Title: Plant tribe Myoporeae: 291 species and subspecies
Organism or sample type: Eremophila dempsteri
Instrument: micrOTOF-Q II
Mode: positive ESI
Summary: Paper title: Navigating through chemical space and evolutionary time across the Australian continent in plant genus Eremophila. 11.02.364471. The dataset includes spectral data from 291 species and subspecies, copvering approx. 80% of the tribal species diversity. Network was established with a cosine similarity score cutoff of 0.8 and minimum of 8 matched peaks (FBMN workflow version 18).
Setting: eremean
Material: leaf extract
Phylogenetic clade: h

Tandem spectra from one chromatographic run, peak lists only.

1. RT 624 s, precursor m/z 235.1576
219.174 | 100
204.152 | 82
111.081 | 49
189.128 | 29
97.065 | 17
163.112 | 17
135.082 | 17
147.117 | 16
109.101 | 11
159.116 | 9
105.071 | 9
81.070 | 8
121.064 | 7
121.101 | 7
95.086 | 7
119.087 | 7
107.085 | 6
93.069 | 6

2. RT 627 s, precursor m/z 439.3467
203.180 | 100
191.179 | 72
189.167 | 28
205.193 | 24
95.083 | 21
249.185 | 21
147.117 | 16
135.115 | 16
153.089 | 16
190.168 | 15
204.178 | 14
192.181 | 13
221.186 | 11
236.164 | 11
201.165 | 11
109.101 | 10
123.118 | 9
81.069 | 8

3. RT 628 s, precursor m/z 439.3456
203.179 | 100
191.180 | 46
189.167 | 22
249.184 | 22
205.196 | 21
149.133 | 16
95.084 | 16
109.101 | 15
135.116 | 15
204.186 | 14
137.133 | 12
121.104 | 12
107.087 | 12
161.132 | 11
393.361 | 11
147.124 | 11
201.161 | 10
221.188 | 10

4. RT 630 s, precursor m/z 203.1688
95.086 | 100
105.070 | 66
119.087 | 65
147.118 | 55
109.101 | 49
81.070 | 45
67.054 | 37
107.085 | 30
123.118 | 25
91.055 | 25
93.070 | 24
133.104 | 21
188.150 | 18
145.104 | 17
117.071 | 16
79.054 | 14
161.129 | 14
121.105 | 13

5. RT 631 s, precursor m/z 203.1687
119.086 | 100
95.086 | 93
105.070 | 90
109.102 | 50
147.118 | 44
81.070 | 44
67.054 | 43
91.055 | 38
145.100 | 34
93.070 | 30
79.055 | 25
123.116 | 22
133.101 | 22
107.085 | 21
121.104 | 17
96.088 | 15
173.135 | 14
69.071 | 11

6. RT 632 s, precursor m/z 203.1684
119.085 | 100
105.071 | 78
95.086 | 66
147.117 | 50
91.055 | 41
67.054 | 38
109.102 | 37
81.069 | 35
79.055 | 31
133.101 | 22
93.069 | 22
123.117 | 16
69.069 | 16
107.086 | 15
106.071 | 13
131.083 | 13
121.102 | 12
148.119 | 11

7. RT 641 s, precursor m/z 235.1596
219.174 | 100
204.152 | 85
111.081 | 62
97.064 | 33
159.118 | 26
189.127 | 26
147.115 | 26
121.104 | 23
105.068 | 21
93.072 | 21
131.089 | 18
81.071 | 17
119.082 | 17
135.080 | 17
107.089 | 16
161.130 | 14
163.114 | 14
109.066 | 14

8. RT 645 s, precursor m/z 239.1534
175.147 | 100
107.085 | 39
119.087 | 37
135.115 | 28
133.102 | 28
204.153 | 25
219.175 | 23
121.101 | 22
125.062 | 22
105.069 | 22
81.069 | 22
111.081 | 21
177.171 | 18
93.072 | 17
95.086 | 17
79.053 | 15
176.153 | 15
161.099 | 15

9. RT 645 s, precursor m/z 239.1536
175.149 | 100
133.102 | 41
93.070 | 27
119.086 | 25
107.086 | 24
135.118 | 22
204.151 | 21
105.071 | 19
219.178 | 18
81.070 | 17
193.159 | 17
125.061 | 17
79.054 | 16
177.166 | 16
176.151 | 14
121.102 | 14
95.085 | 14
69.070 | 13

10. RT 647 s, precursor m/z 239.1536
175.148 | 100
119.085 | 31
133.100 | 27
107.084 | 25
93.070 | 22
81.070 | 19
135.119 | 18
165.093 | 16
125.059 | 16
193.162 | 15
121.101 | 15
95.087 | 14
79.054 | 14
219.175 | 13
97.065 | 13
177.161 | 13
111.081 | 12
204.152 | 11

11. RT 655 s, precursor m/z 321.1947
137.097 | 100
207.137 | 32
133.102 | 25
138.102 | 16
179.110 | 14
285.180 | 14
119.087 | 13
135.119 | 11
121.105 | 11
109.100 | 11
151.114 | 11
93.068 | 10
123.117 | 9
109.063 | 9
149.141 | 8
105.071 | 7
107.090 | 7
305.246 | 7

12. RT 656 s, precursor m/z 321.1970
137.097 | 100
207.140 | 43
133.100 | 40
179.110 | 23
149.128 | 12
121.102 | 11
107.092 | 11
151.109 | 11
138.103 | 10
119.083 | 10
161.097 | 10
257.186 | 10
109.103 | 10
109.065 | 8
105.072 | 8
151.135 | 8
241.187 | 7
135.117 | 7

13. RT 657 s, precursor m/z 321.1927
137.097 | 100
207.138 | 35
133.102 | 31
179.108 | 25
161.097 | 14
151.109 | 12
119.086 | 10
93.068 | 10
138.101 | 9
109.102 | 9
257.190 | 8
125.098 | 8
95.087 | 8
123.082 | 7
109.066 | 7
121.103 | 6
135.116 | 6
239.183 | 6

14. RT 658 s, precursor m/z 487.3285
441.336 | 100
442.339 | 28
283.207 | 20
423.338 | 16
405.309 | 14
424.325 | 13
285.227 | 12
205.165 | 11
219.173 | 10
231.179 | 10
369.275 | 10
451.321 | 10
253.187 | 9
443.338 | 9
107.091 | 9
301.217 | 9
442.436 | 9
217.161 | 8

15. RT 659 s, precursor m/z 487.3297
441.335 | 100
442.336 | 31
405.318 | 20
423.321 | 19
283.200 | 18
369.281 | 14
271.206 | 12
301.216 | 11
424.329 | 11
187.149 | 10
205.160 | 10
107.086 | 10
302.210 | 9
109.102 | 8
197.133 | 8
217.162 | 8
370.319 | 7
153.132 | 7

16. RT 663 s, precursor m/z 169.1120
109.101 | 100
67.054 | 23
81.070 | 16
110.105 | 6
107.086 | 3
79.051 | 3

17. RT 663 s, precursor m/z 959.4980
325.116 | 100
163.061 | 69
145.052 | 25
326.113 | 23
455.342 | 17
473.367 | 11
289.090 | 10
85.025 | 9
437.331 | 8
456.357 | 8
164.060 | 7
409.350 | 7
636.480 | 6
207.182 | 5
797.489 | 5
427.351 | 5
438.345 | 5
409.443 | 4

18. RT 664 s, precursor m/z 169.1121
109.101 | 100
67.054 | 21
81.070 | 11
107.086 | 5
110.110 | 5
91.051 | 4

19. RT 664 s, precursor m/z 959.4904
325.112 | 100
163.060 | 62
145.051 | 27
289.096 | 20
326.111 | 18
455.348 | 15
85.028 | 14
473.364 | 12
409.351 | 9
437.336 | 8
207.175 | 8
474.370 | 7
127.041 | 7
410.359 | 7
635.425 | 7
163.130 | 6
487.259 | 5
456.402 | 5

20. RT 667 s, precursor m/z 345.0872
330.075 | 100
331.081 | 25
312.069 | 5
284.067 | 5
163.075 | 4
315.057 | 4
329.056 | 4
283.130 | 4
165.026 | 3

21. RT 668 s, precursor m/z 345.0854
330.075 | 100
331.080 | 15
284.072 | 5
329.066 | 5
312.065 | 4

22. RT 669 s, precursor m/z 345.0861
330.075 | 100
331.076 | 17
329.066 | 8
312.067 | 8
284.070 | 4
169.011 | 3

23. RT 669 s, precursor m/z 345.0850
330.074 | 100
331.077 | 13
312.061 | 11
332.078 | 5
284.066 | 4
329.059 | 4
169.017 | 3

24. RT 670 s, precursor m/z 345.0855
330.076 | 100
331.079 | 28
312.058 | 8
284.073 | 4
169.014 | 4
329.065 | 4

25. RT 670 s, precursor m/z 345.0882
330.075 | 100
331.077 | 15
312.066 | 9
329.066 | 6

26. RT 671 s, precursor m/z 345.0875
330.073 | 100
331.079 | 13
312.067 | 7
313.068 | 4
332.072 | 4
315.046 | 3

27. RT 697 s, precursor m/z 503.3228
457.333 | 100
187.150 | 50
233.157 | 46
458.341 | 34
205.165 | 28
251.157 | 25
439.310 | 24
215.138 | 21
467.347 | 18
422.334 | 18
189.165 | 15
173.134 | 15
421.328 | 13
169.112 | 13
119.088 | 11
201.165 | 11
440.324 | 10
125.106 | 10

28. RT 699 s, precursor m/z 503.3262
457.330 | 100
233.155 | 84
187.152 | 37
439.324 | 36
205.159 | 35
458.339 | 32
189.163 | 32
251.162 | 26
223.178 | 20
458.413 | 19
163.076 | 19
440.322 | 17
147.119 | 17
485.331 | 17
467.312 | 15
234.155 | 15
229.153 | 14
422.317 | 13

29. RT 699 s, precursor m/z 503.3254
457.330 | 100
233.154 | 44
187.147 | 26
458.342 | 21
205.160 | 20
439.322 | 18
421.311 | 15
223.172 | 13
189.170 | 13
467.321 | 12
251.166 | 12
385.280 | 11
163.083 | 9
215.145 | 9
440.315 | 8
191.149 | 8
125.068 | 8
459.355 | 8

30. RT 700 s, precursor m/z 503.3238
457.332 | 100
233.157 | 51
187.146 | 41
458.345 | 38
205.157 | 35
439.320 | 32
189.164 | 21
421.304 | 20
251.164 | 18
440.329 | 17
403.286 | 16
467.356 | 13
215.143 | 13
223.170 | 12
486.343 | 12
422.315 | 11
161.100 | 11
234.161 | 10

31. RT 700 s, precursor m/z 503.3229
457.341 | 100
233.156 | 61
187.148 | 45
458.339 | 31
439.317 | 24
251.164 | 22
223.169 | 21
189.161 | 17
205.154 | 16
163.073 | 15
421.318 | 14
485.313 | 13
421.381 | 11
459.363 | 11
440.336 | 10
173.134 | 10
467.325 | 9
287.204 | 9

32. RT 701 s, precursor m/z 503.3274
457.335 | 100
233.154 | 46
205.160 | 40
439.322 | 34
458.340 | 33
187.152 | 30
421.319 | 24
223.172 | 22
189.167 | 22
251.165 | 21
163.076 | 17
467.315 | 14
133.100 | 14
421.407 | 13
422.314 | 13
486.340 | 12
121.105 | 11
288.206 | 11

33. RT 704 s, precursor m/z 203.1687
105.069 | 100
133.103 | 62
119.087 | 54
147.118 | 23
91.054 | 21
81.069 | 19
79.053 | 18
95.087 | 16
93.070 | 14
161.134 | 14
109.100 | 14
131.086 | 12
145.102 | 11
107.086 | 10
121.104 | 9
83.087 | 9
77.037 | 9
106.076 | 9

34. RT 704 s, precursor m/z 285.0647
270.054 | 100
242.053 | 42
123.096 | 24

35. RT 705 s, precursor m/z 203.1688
105.070 | 100
133.102 | 56
147.117 | 42
119.086 | 37
91.054 | 20
145.100 | 19
95.086 | 19
81.071 | 18
79.054 | 16
67.055 | 15
93.070 | 15
107.084 | 14
121.102 | 13
148.123 | 12
109.103 | 12
131.086 | 9
123.117 | 7
69.070 | 6

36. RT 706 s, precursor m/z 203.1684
105.071 | 100
133.102 | 78
119.086 | 61
147.117 | 35
81.070 | 31
95.086 | 23
91.055 | 23
93.071 | 20
107.086 | 19
109.103 | 17
145.105 | 14
131.085 | 12
121.102 | 12
134.103 | 12
79.052 | 11
161.133 | 11
67.054 | 10
123.119 | 10

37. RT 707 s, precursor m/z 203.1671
105.071 | 100
119.087 | 60
133.103 | 48
95.086 | 30
147.119 | 30
91.056 | 26
67.054 | 19
107.084 | 18
81.070 | 18
93.073 | 18
109.105 | 14
161.136 | 13
131.086 | 13
121.105 | 12
123.119 | 11
120.089 | 10
145.103 | 10
135.119 | 9

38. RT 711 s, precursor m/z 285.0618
242.060 | 100
270.055 | 82
93.079 | 37
149.096 | 28
105.067 | 23
121.101 | 23

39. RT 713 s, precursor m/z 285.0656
270.053 | 100
167.035 | 42
242.071 | 36
270.107 | 20
272.045 | 16
243.055 | 16
159.067 | 16
144.062 | 14
257.084 | 13
271.057 | 13
189.129 | 13
213.113 | 12
145.035 | 12
165.143 | 12

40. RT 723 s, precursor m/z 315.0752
300.063 | 100
301.070 | 13
168.003 | 5
301.126 | 4
105.073 | 4
198.150 | 3
93.070 | 3

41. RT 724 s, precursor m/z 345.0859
330.071 | 100
329.075 | 98
284.078 | 68
315.077 | 29
157.111 | 29
185.110 | 25
319.949 | 25
314.125 | 24
331.091 | 24
227.127 | 23
315.118 | 23

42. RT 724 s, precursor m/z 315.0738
300.064 | 100
301.064 | 13
168.006 | 5
133.068 | 3

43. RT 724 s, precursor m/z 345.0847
329.064 | 100
330.073 | 85
284.063 | 56
300.064 | 26
315.105 | 18
313.099 | 17
285.069 | 17
95.090 | 16
155.093 | 16
163.076 | 15
302.071 | 15

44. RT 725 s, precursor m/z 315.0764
300.061 | 100
301.067 | 20
168.004 | 7

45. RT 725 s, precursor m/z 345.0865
329.066 | 100
330.078 | 88
284.067 | 33
301.066 | 18
315.050 | 14
223.128 | 12
300.073 | 12
301.113 | 11
161.084 | 9
331.277 | 9

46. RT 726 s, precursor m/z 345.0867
329.068 | 100
330.074 | 71
284.071 | 38
301.070 | 19
300.072 | 15
331.073 | 14
285.068 | 9
315.054 | 9
125.054 | 6

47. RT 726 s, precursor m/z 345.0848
330.070 | 100
329.071 | 97
284.070 | 37
331.074 | 16
300.059 | 15
301.081 | 11
315.049 | 11
285.097 | 10
192.042 | 8
287.062 | 7
302.070 | 6

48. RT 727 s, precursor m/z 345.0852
330.074 | 100
329.069 | 99
284.069 | 24
301.071 | 24
331.081 | 24
315.052 | 14
300.054 | 13
285.077 | 12
316.057 | 11
256.108 | 9
313.084 | 9
329.197 | 9
302.086 | 8
327.054 | 7

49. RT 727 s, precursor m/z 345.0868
329.066 | 100
330.073 | 57
284.070 | 23
301.076 | 13
331.102 | 10
300.059 | 10
285.073 | 6
313.072 | 6
329.168 | 6
315.053 | 6
316.116 | 5

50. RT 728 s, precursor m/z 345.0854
330.075 | 100
329.067 | 94
284.067 | 49
301.070 | 26
331.074 | 23
316.061 | 16
231.112 | 11
285.083 | 9
315.044 | 9
300.068 | 8
287.056 | 8
95.088 | 8
317.148 | 8
332.076 | 8

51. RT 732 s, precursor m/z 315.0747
300.063 | 100
301.066 | 15
272.070 | 12

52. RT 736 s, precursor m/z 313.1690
300.061 | 100
135.089 | 21
272.066 | 19
203.116 | 16
178.083 | 15
239.138 | 14
105.074 | 13
163.112 | 13
107.049 | 13
163.078 | 11
301.068 | 11

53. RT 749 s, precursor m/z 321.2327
95.086 | 100
123.117 | 100
109.102 | 78
81.070 | 63
107.087 | 60
303.232 | 52
83.086 | 43
187.148 | 41
93.071 | 35
121.099 | 33
119.085 | 33
135.118 | 31
69.071 | 29
137.098 | 27
149.130 | 27
97.064 | 26
193.160 | 25
145.104 | 24

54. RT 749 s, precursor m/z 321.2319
95.086 | 100
123.118 | 92
81.069 | 59
109.101 | 56
107.087 | 51
69.069 | 45
83.086 | 41
303.232 | 39
121.101 | 38
93.072 | 34
119.086 | 31
135.118 | 29
147.117 | 28
159.119 | 27
193.162 | 24
105.072 | 23
175.150 | 22
205.160 | 21

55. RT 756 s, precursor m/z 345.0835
330.073 | 100
329.065 | 83
300.087 | 17
301.070 | 16
284.072 | 15
107.083 | 14
285.120 | 13
331.071 | 13
95.082 | 12
121.099 | 11

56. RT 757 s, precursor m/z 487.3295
441.338 | 100
442.337 | 34
271.204 | 28
423.326 | 20
283.207 | 19
187.148 | 18
405.318 | 14
369.283 | 13
451.324 | 11
107.091 | 9
301.213 | 9
191.144 | 9
205.169 | 9
424.337 | 9
173.133 | 9
443.345 | 9
469.353 | 8
211.151 | 8

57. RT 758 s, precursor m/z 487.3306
441.339 | 100
442.340 | 31
423.327 | 22
405.316 | 18
369.282 | 18
301.217 | 13
187.143 | 13
283.207 | 11
205.158 | 11
451.318 | 11
271.208 | 10
424.333 | 9
406.315 | 9
370.272 | 8
351.271 | 8
201.162 | 7
217.163 | 7
135.116 | 7

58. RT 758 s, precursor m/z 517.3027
499.304 | 100
500.309 | 37
500.364 | 15
453.302 | 12
501.330 | 10
471.329 | 6
407.272 | 5
454.317 | 4

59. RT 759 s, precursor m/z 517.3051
499.309 | 100
500.308 | 33
453.297 | 17
454.308 | 7
471.327 | 6
517.304 | 4
453.446 | 4
159.140 | 4
175.151 | 4
394.257 | 4
501.312 | 3
185.171 | 3
155.097 | 3
425.268 | 3

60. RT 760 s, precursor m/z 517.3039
499.306 | 100
500.306 | 33
453.303 | 18
454.301 | 8
499.456 | 6
501.317 | 6
471.307 | 4
261.217 | 3

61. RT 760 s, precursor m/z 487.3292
441.339 | 100
442.344 | 29
423.328 | 22
405.314 | 18
283.206 | 15
369.278 | 14
301.217 | 12
443.336 | 9
424.325 | 8
205.157 | 8
135.118 | 8
271.208 | 7
187.151 | 7
406.315 | 7
173.135 | 5
451.322 | 5
107.086 | 5
215.182 | 4

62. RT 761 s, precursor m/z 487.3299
441.339 | 100
442.342 | 30
423.328 | 23
369.280 | 17
283.208 | 17
405.318 | 15
205.162 | 10
301.221 | 10
451.319 | 9
406.324 | 8
424.324 | 8
135.118 | 7
201.167 | 6
271.208 | 6
107.084 | 6
187.150 | 6
147.116 | 5
99.082 | 5

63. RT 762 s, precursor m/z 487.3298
441.337 | 100
442.342 | 29
423.328 | 24
283.205 | 18
405.316 | 17
369.276 | 14
205.158 | 10
424.331 | 10
201.163 | 8
301.218 | 7
187.150 | 7
107.086 | 7
147.117 | 6
253.196 | 6
271.208 | 6
406.321 | 6
203.145 | 6
451.330 | 5

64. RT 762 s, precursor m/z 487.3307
441.336 | 100
442.343 | 29
405.316 | 20
423.332 | 19
283.208 | 15
369.279 | 14
205.161 | 12
301.216 | 12
271.205 | 9
451.316 | 8
187.147 | 8
406.314 | 7
443.340 | 7
201.166 | 7
135.116 | 6
231.179 | 5
119.088 | 5
147.118 | 5

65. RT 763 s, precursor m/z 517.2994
499.308 | 100
500.314 | 38
453.304 | 18
454.298 | 6
501.313 | 4
471.314 | 4
219.132 | 3
412.257 | 3

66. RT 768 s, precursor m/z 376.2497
302.186 | 100
293.186 | 74
292.205 | 66
358.248 | 43
209.143 | 30
276.183 | 27
207.166 | 24
294.186 | 22
275.215 | 21
229.124 | 21

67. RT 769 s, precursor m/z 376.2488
302.185 | 100
293.191 | 57
292.201 | 56
209.130 | 42
358.246 | 35
207.145 | 20
275.173 | 19
294.215 | 15
45.059 | 13
303.191 | 13
210.128 | 11
175.146 | 11

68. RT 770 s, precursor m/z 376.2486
302.187 | 100
293.191 | 63
292.204 | 62
209.130 | 27
303.197 | 19
294.195 | 15
358.248 | 14
218.128 | 12
275.177 | 8
210.130 | 8
208.140 | 7
274.190 | 7
302.283 | 6
125.073 | 6
57.069 | 6
304.196 | 6
359.272 | 5
135.075 | 5

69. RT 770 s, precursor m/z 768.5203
376.260 | 100
393.286 | 64
377.267 | 27
394.297 | 21
395.277 | 7
378.266 | 5

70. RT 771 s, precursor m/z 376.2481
302.186 | 100
292.204 | 71
293.189 | 64
209.128 | 41
303.191 | 17
358.251 | 14
294.193 | 12
275.178 | 8
218.132 | 7
292.292 | 7
210.127 | 7
208.146 | 6
207.137 | 6
274.191 | 6
219.127 | 4

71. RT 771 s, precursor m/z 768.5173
376.259 | 100
393.286 | 69
377.266 | 29
394.289 | 16
378.255 | 4

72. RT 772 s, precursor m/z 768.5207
376.260 | 100
393.286 | 78
377.267 | 24
394.290 | 21
377.347 | 5
395.326 | 3

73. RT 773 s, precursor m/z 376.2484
302.186 | 100
293.190 | 69
292.203 | 60
209.128 | 40
303.189 | 18
358.251 | 17
275.173 | 13
294.186 | 13
210.118 | 8
126.056 | 6
218.134 | 6
125.071 | 4
359.254 | 4
208.145 | 4

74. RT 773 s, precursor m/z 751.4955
376.262 | 100
377.262 | 15
378.270 | 13
165.095 | 5
353.282 | 4
